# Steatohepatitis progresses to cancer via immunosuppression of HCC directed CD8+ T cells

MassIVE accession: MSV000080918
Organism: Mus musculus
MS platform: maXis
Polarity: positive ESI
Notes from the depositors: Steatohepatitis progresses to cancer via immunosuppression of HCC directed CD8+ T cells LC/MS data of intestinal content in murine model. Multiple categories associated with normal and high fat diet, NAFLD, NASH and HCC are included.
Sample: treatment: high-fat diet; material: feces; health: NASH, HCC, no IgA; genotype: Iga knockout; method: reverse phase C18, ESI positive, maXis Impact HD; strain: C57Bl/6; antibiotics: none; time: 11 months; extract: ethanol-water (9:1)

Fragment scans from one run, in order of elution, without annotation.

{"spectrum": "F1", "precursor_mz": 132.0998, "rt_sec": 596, "peaks": [[83.018, 33], [86.067, 27], [86.093, 870], [87.084, 40], [107.023, 51], [111.019, 40], [112.026, 54], [113.963, 96], [116.970, 37], [132.100, 999]]}

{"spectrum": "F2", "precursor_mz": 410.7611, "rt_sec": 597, "peaks": [[136.997, 111], [163.014, 141], [195.120, 96], [227.184, 94], [265.258, 96], [341.175, 92], [343.193, 999], [344.202, 410], [361.204, 472], [410.761, 879]]}

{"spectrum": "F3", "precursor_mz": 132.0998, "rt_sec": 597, "peaks": [[86.093, 988], [87.097, 26], [88.100, 42], [97.006, 57], [101.006, 41], [109.019, 41], [113.960, 35], [115.962, 75], [119.967, 38], [132.100, 999]]}

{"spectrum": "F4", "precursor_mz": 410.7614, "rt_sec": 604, "peaks": [[124.996, 83], [133.030, 118], [150.059, 297], [163.016, 140], [343.196, 999], [361.205, 504], [362.205, 115], [372.269, 102], [401.298, 87], [410.765, 615]]}

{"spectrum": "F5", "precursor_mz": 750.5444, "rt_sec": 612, "peaks": [[146.982, 665], [184.072, 999], [361.275, 443], [387.290, 873], [549.488, 473], [571.472, 413], [611.546, 685], [612.545, 599], [695.469, 704], [750.551, 711]]}

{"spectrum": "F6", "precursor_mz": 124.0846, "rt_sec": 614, "peaks": [[123.048, 53], [123.083, 44], [124.007, 62], [124.036, 602], [124.084, 999]]}

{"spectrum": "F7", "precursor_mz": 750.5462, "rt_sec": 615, "peaks": [[146.980, 759], [184.072, 999], [361.274, 243], [387.289, 493], [392.298, 179], [571.471, 345], [611.539, 795], [612.546, 250], [695.460, 171], [750.551, 631]]}

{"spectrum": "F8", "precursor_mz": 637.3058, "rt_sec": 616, "peaks": [[239.043, 60], [337.023, 273], [393.086, 190], [394.088, 47], [469.118, 43], [525.181, 185], [581.241, 560], [582.245, 147], [583.255, 39], [637.305, 999]]}

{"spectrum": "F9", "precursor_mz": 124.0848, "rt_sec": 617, "peaks": [[78.033, 53], [101.945, 30], [124.084, 999]]}

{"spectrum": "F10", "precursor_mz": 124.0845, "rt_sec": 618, "peaks": [[115.131, 33], [116.972, 57], [124.084, 999]]}

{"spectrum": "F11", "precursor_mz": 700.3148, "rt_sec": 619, "peaks": [[124.998, 40], [184.072, 726], [185.076, 29], [313.274, 53], [337.273, 33], [559.508, 28], [637.318, 23], [659.288, 999], [660.291, 319], [661.296, 57]]}

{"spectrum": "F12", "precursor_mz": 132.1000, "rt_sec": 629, "peaks": [[86.094, 868], [87.095, 49], [88.074, 54], [122.954, 59], [132.100, 999]]}

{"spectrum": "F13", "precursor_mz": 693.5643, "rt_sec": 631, "peaks": [[243.742, 32], [280.172, 30], [410.761, 49], [411.774, 29], [478.325, 46], [551.506, 63], [552.509, 65], [690.547, 34], [690.593, 58], [693.561, 999]]}

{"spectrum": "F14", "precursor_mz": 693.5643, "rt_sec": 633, "peaks": [[184.075, 29], [185.075, 24], [343.193, 26], [410.765, 32], [411.260, 45], [478.337, 35], [551.506, 64], [690.572, 46], [691.505, 31], [693.565, 999]]}

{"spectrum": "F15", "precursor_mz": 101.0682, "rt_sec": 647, "peaks": [[98.004, 341], [101.067, 999]]}

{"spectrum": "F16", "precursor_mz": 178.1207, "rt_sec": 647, "peaks": [[110.072, 97], [119.048, 151], [123.053, 105], [125.075, 124], [148.080, 46], [178.121, 999]]}

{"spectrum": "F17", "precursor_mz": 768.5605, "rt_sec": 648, "peaks": [[146.982, 92], [184.072, 999], [185.078, 75], [264.279, 63], [627.532, 505], [628.546, 229], [629.553, 133], [764.539, 61], [766.552, 99], [768.569, 309]]}

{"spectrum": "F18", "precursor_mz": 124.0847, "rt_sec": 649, "peaks": [[115.966, 15], [116.973, 34], [124.085, 999]]}

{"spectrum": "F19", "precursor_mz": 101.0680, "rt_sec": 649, "peaks": [[79.017, 125], [88.999, 121], [101.069, 999]]}

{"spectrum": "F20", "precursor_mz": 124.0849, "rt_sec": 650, "peaks": [[80.046, 60], [83.057, 50], [84.043, 31], [111.024, 34], [113.000, 51], [116.970, 36], [124.085, 999]]}

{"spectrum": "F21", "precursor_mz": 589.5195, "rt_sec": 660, "peaks": [[106.064, 61], [184.073, 72], [328.321, 108], [419.388, 61], [571.499, 79], [586.358, 62], [587.365, 59], [587.417, 93], [587.494, 226], [589.519, 999]]}

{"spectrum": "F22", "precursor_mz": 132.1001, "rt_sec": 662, "peaks": [[86.094, 999], [111.021, 84], [112.016, 57], [113.060, 42], [115.962, 20], [120.012, 45], [121.962, 117], [123.961, 39], [132.099, 972]]}

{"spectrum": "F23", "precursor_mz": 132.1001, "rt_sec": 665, "peaks": [[86.094, 807], [87.098, 46], [97.009, 36], [100.011, 83], [101.006, 32], [111.019, 47], [112.012, 63], [115.955, 29], [116.969, 29], [132.101, 999]]}

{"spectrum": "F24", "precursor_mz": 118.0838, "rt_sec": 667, "peaks": [[85.942, 34], [94.943, 49], [118.084, 999]]}

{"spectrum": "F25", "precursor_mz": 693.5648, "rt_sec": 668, "peaks": [[184.071, 32], [268.263, 25], [353.261, 30], [549.490, 19], [551.502, 98], [552.509, 47], [554.499, 16], [690.578, 32], [691.470, 26], [693.565, 999]]}

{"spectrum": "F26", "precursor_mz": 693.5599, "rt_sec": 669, "peaks": [[95.083, 13], [184.070, 21], [353.264, 42], [551.506, 106], [552.508, 22], [605.273, 18], [655.343, 17], [690.570, 15], [691.500, 19], [693.564, 999]]}

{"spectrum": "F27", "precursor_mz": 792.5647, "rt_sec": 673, "peaks": [[124.998, 84], [164.007, 72], [184.072, 999], [185.076, 146], [651.532, 154], [652.536, 77], [653.554, 105], [788.608, 71], [789.617, 80], [790.548, 237]]}

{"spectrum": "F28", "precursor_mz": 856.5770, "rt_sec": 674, "peaks": [[86.093, 113], [146.979, 221], [184.074, 348], [204.079, 97], [489.232, 89], [673.513, 540], [674.511, 208], [797.507, 367], [798.515, 137], [856.573, 999]]}

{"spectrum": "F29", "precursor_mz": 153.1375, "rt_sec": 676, "peaks": [[100.013, 54], [109.034, 86], [109.074, 75], [111.074, 64], [126.066, 90], [134.055, 75], [136.056, 61], [153.138, 999]]}

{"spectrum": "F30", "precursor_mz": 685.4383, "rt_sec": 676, "peaks": [[123.119, 65], [184.073, 59], [239.238, 53], [299.255, 79], [313.270, 60], [325.274, 59], [398.770, 81], [683.485, 68], [683.550, 135], [685.432, 999]]}

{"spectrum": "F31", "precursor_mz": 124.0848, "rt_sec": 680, "peaks": [[84.036, 20], [115.961, 47], [116.971, 16], [124.085, 999]]}

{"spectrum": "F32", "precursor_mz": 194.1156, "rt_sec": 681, "peaks": [[120.077, 85], [135.043, 384], [136.045, 142], [154.095, 50], [171.957, 111], [190.997, 123], [194.116, 999]]}

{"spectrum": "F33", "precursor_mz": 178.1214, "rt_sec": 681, "peaks": [[119.047, 131], [149.079, 74], [161.080, 51], [178.119, 999]]}

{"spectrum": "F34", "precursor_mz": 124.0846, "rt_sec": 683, "peaks": [[84.040, 26], [124.084, 999]]}

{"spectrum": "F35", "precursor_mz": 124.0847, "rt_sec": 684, "peaks": [[82.061, 16], [118.965, 7], [124.085, 999]]}

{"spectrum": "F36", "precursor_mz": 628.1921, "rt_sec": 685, "peaks": [[223.064, 819], [225.041, 268], [281.053, 274], [285.012, 380], [299.063, 290], [355.071, 999], [371.100, 884], [372.098, 326], [373.101, 446], [445.117, 293]]}

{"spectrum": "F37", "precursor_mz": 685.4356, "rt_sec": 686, "peaks": [[184.075, 29], [299.252, 29], [313.273, 29], [339.286, 74], [390.277, 26], [521.495, 28], [573.528, 22], [681.547, 26], [683.553, 94], [685.438, 999]]}

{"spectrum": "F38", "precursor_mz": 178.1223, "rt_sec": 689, "peaks": [[119.047, 157], [126.067, 54], [134.064, 77], [135.073, 97], [135.928, 37], [153.936, 43], [161.104, 51], [178.121, 999]]}

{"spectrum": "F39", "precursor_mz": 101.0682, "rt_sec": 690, "peaks": [[88.499, 105], [101.069, 999]]}

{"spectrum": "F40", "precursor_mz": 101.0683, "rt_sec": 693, "peaks": [[98.004, 63], [101.067, 999]]}

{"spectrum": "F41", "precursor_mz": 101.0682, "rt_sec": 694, "peaks": [[100.008, 73], [100.057, 83], [100.084, 95], [101.067, 999]]}

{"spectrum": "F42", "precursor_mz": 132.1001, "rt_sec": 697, "peaks": [[86.093, 773], [87.096, 25], [88.003, 36], [97.009, 33], [99.004, 32], [110.014, 36], [115.950, 24], [120.020, 27], [121.968, 63], [132.100, 999]]}

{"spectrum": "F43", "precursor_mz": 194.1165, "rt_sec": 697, "peaks": [[135.041, 240], [137.049, 42], [177.949, 57], [194.116, 999]]}

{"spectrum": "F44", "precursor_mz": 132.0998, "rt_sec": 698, "peaks": [[86.093, 999], [87.100, 64], [87.998, 53], [132.100, 641]]}

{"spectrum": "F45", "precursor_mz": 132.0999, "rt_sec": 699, "peaks": [[78.996, 112], [86.094, 785], [87.085, 46], [98.005, 70], [100.012, 30], [106.012, 57], [115.960, 48], [120.011, 56], [121.966, 32], [132.100, 999]]}

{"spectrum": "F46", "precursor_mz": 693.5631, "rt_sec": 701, "peaks": [[123.113, 35], [184.072, 209], [239.237, 31], [551.505, 316], [552.511, 115], [690.545, 125], [691.478, 30], [691.518, 34], [691.572, 33], [693.561, 999]]}

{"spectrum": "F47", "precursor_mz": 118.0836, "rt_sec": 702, "peaks": [[76.925, 115], [94.938, 71], [103.954, 40], [118.084, 999]]}

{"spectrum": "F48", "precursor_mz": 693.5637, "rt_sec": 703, "peaks": [[184.072, 180], [239.235, 34], [551.255, 26], [551.500, 505], [552.508, 113], [689.461, 27], [690.540, 70], [691.511, 35], [691.558, 55], [693.563, 999]]}

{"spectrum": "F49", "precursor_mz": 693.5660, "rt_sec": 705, "peaks": [[184.072, 240], [282.280, 34], [314.267, 38], [551.503, 416], [552.505, 200], [553.522, 52], [602.513, 33], [690.542, 59], [691.539, 40], [693.567, 999]]}

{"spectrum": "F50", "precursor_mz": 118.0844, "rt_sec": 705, "peaks": [[76.930, 71], [102.955, 87], [105.943, 124], [118.083, 999]]}

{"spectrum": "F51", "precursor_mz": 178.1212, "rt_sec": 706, "peaks": [[117.066, 85], [119.046, 250], [134.068, 88], [178.121, 999]]}

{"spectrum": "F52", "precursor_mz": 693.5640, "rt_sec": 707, "peaks": [[81.069, 32], [184.073, 99], [353.273, 39], [551.503, 594], [552.504, 163], [553.500, 40], [690.543, 93], [690.567, 67], [691.574, 86], [693.564, 999]]}

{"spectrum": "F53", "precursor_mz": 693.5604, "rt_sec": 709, "peaks": [[184.072, 165], [239.235, 22], [313.273, 25], [551.504, 381], [552.511, 122], [553.507, 27], [690.546, 73], [691.523, 36], [691.572, 42], [693.563, 999]]}

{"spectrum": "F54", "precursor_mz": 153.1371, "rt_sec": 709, "peaks": [[136.077, 95], [153.137, 999]]}

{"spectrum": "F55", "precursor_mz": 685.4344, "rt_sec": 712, "peaks": [[184.072, 20], [265.252, 12], [339.290, 25], [340.288, 12], [643.292, 30], [665.467, 12], [682.475, 14], [682.547, 29], [683.544, 28], [685.437, 999]]}

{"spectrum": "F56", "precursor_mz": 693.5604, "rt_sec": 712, "peaks": [[184.074, 141], [551.502, 401], [552.508, 175], [552.532, 158], [553.526, 64], [689.567, 45], [690.532, 106], [690.580, 64], [691.562, 71], [693.562, 999]]}

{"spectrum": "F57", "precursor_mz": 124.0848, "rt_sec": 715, "peaks": [[83.057, 15], [115.961, 15], [124.085, 999]]}

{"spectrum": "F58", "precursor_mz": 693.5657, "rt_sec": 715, "peaks": [[115.038, 37], [184.071, 190], [551.501, 300], [552.504, 160], [553.523, 58], [689.566, 45], [690.490, 50], [690.558, 73], [691.599, 37], [693.563, 999]]}

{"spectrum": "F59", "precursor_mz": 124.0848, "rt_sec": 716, "peaks": [[115.963, 15], [124.084, 999]]}

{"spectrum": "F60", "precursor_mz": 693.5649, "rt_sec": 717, "peaks": [[184.072, 391], [282.277, 41], [353.264, 41], [363.283, 44], [551.504, 433], [552.512, 231], [690.569, 138], [691.465, 75], [691.584, 57], [693.563, 999]]}

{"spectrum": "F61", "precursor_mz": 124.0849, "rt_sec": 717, "peaks": [[84.052, 12], [101.947, 15], [107.056, 13], [115.965, 36], [116.954, 13], [124.085, 999]]}

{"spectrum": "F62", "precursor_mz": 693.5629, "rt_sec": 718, "peaks": [[184.070, 187], [549.518, 36], [551.501, 339], [552.519, 164], [553.526, 31], [690.549, 43], [690.597, 43], [691.529, 34], [691.570, 31], [693.564, 999]]}

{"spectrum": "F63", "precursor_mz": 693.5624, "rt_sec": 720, "peaks": [[87.042, 40], [101.093, 31], [184.073, 274], [551.503, 303], [552.510, 149], [553.508, 33], [690.553, 36], [691.522, 53], [691.576, 56], [693.565, 999]]}

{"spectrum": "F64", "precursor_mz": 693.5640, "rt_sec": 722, "peaks": [[108.088, 37], [184.072, 419], [353.267, 35], [389.256, 35], [551.502, 319], [552.500, 75], [690.565, 144], [691.451, 52], [691.579, 69], [693.565, 999]]}

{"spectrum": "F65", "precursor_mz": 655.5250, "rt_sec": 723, "peaks": [[223.130, 31], [245.230, 31], [275.161, 28], [309.276, 34], [346.254, 39], [617.523, 23], [618.509, 31], [627.370, 25], [653.503, 56], [655.526, 999]]}

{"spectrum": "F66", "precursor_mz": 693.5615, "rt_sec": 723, "peaks": [[106.064, 37], [184.072, 388], [353.262, 52], [549.531, 40], [551.501, 248], [552.508, 135], [690.549, 60], [691.530, 63], [691.586, 48], [693.562, 999]]}

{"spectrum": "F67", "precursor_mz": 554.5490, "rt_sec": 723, "peaks": [[270.277, 88], [282.277, 141], [283.281, 59], [296.298, 100], [298.311, 60], [300.287, 193], [310.308, 72], [314.305, 59], [328.319, 150], [554.555, 999]]}

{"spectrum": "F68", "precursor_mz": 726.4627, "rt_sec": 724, "peaks": [[86.093, 26], [124.997, 45], [184.072, 999], [185.074, 23], [685.434, 795], [686.439, 366], [687.440, 64]]}

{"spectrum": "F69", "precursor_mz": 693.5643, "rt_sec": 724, "peaks": [[184.073, 478], [244.165, 34], [273.189, 54], [551.506, 338], [552.514, 111], [553.517, 38], [690.553, 106], [691.470, 36], [691.575, 50], [693.564, 999]]}

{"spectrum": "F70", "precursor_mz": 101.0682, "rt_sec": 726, "peaks": [[88.998, 66], [98.007, 86], [101.068, 999]]}

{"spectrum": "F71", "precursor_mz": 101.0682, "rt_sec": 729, "peaks": [[86.071, 55], [98.004, 187], [101.068, 999]]}

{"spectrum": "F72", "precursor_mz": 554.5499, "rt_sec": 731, "peaks": [[225.228, 71], [280.259, 81], [282.280, 128], [294.223, 75], [298.316, 67], [300.295, 83], [310.306, 106], [328.322, 116], [551.349, 71], [554.548, 999]]}

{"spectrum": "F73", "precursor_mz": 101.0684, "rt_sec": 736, "peaks": [[82.026, 102], [98.002, 110], [101.068, 999]]}

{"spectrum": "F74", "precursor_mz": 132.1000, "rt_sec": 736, "peaks": [[86.093, 999], [87.099, 46], [100.008, 56], [109.016, 60], [115.962, 39], [120.022, 56], [121.965, 48], [123.955, 56], [132.100, 944]]}

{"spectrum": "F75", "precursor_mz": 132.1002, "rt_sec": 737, "peaks": [[86.093, 726], [89.002, 56], [93.999, 39], [101.005, 44], [110.010, 41], [111.018, 110], [115.962, 40], [120.026, 44], [121.962, 85], [132.100, 999]]}

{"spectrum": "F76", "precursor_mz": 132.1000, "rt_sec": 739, "peaks": [[85.930, 16], [86.092, 317], [88.003, 38], [110.012, 45], [116.970, 41], [121.967, 86], [132.099, 999]]}

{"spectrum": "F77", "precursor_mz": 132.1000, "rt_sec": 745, "peaks": [[86.093, 875], [89.000, 75], [101.004, 89], [109.007, 103], [110.013, 120], [115.037, 47], [115.960, 28], [121.961, 141], [132.100, 999]]}

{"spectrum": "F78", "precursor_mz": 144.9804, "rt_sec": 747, "peaks": [[121.931, 29], [121.963, 999], [122.966, 23], [123.963, 153], [131.959, 195], [133.960, 54], [144.979, 817]]}

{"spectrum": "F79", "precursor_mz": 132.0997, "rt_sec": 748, "peaks": [[86.094, 999], [87.097, 46], [98.003, 106], [109.018, 59], [110.015, 68], [111.013, 51], [117.962, 65], [121.962, 38], [132.099, 980]]}

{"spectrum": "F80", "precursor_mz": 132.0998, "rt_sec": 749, "peaks": [[86.094, 999], [88.074, 41], [91.004, 59], [97.062, 31], [98.003, 35], [114.977, 43], [115.962, 45], [121.965, 80], [132.101, 835]]}

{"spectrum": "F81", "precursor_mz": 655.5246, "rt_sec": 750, "peaks": [[102.051, 16], [134.024, 23], [174.055, 18], [179.172, 14], [346.251, 20], [347.251, 23], [445.371, 15], [617.534, 24], [653.524, 44], [655.528, 999]]}

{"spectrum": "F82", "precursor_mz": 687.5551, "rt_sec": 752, "peaks": [[115.075, 55], [117.090, 63], [137.108, 31], [157.118, 52], [184.072, 105], [233.170, 49], [684.550, 105], [685.435, 326], [685.542, 108], [687.556, 999]]}

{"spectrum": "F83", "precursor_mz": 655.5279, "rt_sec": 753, "peaks": [[134.028, 49], [174.057, 30], [309.280, 21], [404.031, 12], [416.275, 15], [617.555, 19], [618.539, 14], [652.515, 11], [653.517, 65], [655.526, 999]]}

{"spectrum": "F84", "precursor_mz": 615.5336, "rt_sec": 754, "peaks": [[252.268, 50], [257.185, 28], [264.267, 160], [277.134, 29], [282.279, 26], [550.546, 29], [600.568, 135], [612.508, 112], [613.518, 614], [615.529, 999]]}

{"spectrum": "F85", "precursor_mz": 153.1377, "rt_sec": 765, "peaks": [[110.069, 132], [114.094, 168], [153.136, 999]]}

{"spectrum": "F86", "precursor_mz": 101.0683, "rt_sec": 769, "peaks": [[83.080, 93], [101.067, 999]]}

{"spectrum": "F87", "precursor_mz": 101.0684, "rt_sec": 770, "peaks": [[98.003, 62], [101.069, 999]]}

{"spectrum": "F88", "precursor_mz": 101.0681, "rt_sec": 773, "peaks": [[100.073, 95], [100.089, 58], [101.046, 85], [101.069, 999]]}

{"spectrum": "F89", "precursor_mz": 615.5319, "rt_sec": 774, "peaks": [[223.133, 66], [282.276, 57], [301.300, 61], [308.237, 50], [473.393, 56], [594.569, 76], [612.513, 62], [612.591, 206], [613.519, 253], [615.531, 999]]}

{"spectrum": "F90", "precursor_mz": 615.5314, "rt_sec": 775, "peaks": [[223.129, 35], [282.273, 50], [300.300, 39], [316.297, 38], [473.392, 45], [513.983, 31], [612.588, 180], [613.517, 331], [613.581, 57], [615.531, 999]]}

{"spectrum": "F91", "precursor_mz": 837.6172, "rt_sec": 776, "peaks": [[146.979, 75], [184.072, 999], [650.520, 207], [651.526, 115], [774.505, 145], [775.517, 88], [833.585, 447], [834.590, 378], [835.586, 91], [837.614, 132]]}

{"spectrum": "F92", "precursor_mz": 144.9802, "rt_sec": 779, "peaks": [[121.963, 999], [123.963, 59], [129.027, 21], [131.959, 131], [133.954, 45], [144.980, 637]]}

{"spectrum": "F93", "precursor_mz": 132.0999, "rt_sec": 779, "peaks": [[86.067, 51], [86.095, 532], [100.013, 95], [111.020, 116], [117.954, 65], [121.961, 155], [123.965, 65], [132.099, 999]]}

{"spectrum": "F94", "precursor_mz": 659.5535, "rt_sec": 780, "peaks": [[134.027, 41], [174.054, 38], [209.070, 40], [235.131, 58], [261.215, 43], [276.163, 48], [571.505, 61], [656.533, 367], [657.540, 999], [659.555, 321]]}

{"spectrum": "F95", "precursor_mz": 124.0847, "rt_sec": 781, "peaks": [[83.056, 11], [84.039, 11], [116.972, 7], [124.085, 999]]}

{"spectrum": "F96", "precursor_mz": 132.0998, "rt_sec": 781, "peaks": [[86.093, 462], [109.011, 83], [115.949, 50], [115.962, 68], [121.964, 136], [132.099, 999]]}

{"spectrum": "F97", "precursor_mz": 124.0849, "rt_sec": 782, "peaks": [[83.058, 25], [107.055, 24], [124.085, 999]]}

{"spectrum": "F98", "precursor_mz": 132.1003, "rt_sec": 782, "peaks": [[86.093, 730], [88.002, 102], [111.017, 141], [112.017, 84], [115.963, 78], [121.963, 69], [123.962, 81], [132.100, 999]]}

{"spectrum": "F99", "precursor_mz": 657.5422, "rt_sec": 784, "peaks": [[80.979, 22], [83.045, 23], [275.168, 35], [317.241, 24], [615.299, 31], [654.259, 24], [654.521, 47], [654.671, 28], [655.530, 687], [657.543, 999]]}

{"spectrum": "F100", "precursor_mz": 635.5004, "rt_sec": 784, "peaks": [[117.091, 97], [162.136, 79], [282.214, 88], [330.252, 114], [587.490, 85], [632.519, 85], [633.415, 78], [633.505, 267], [633.544, 528], [635.499, 999]]}
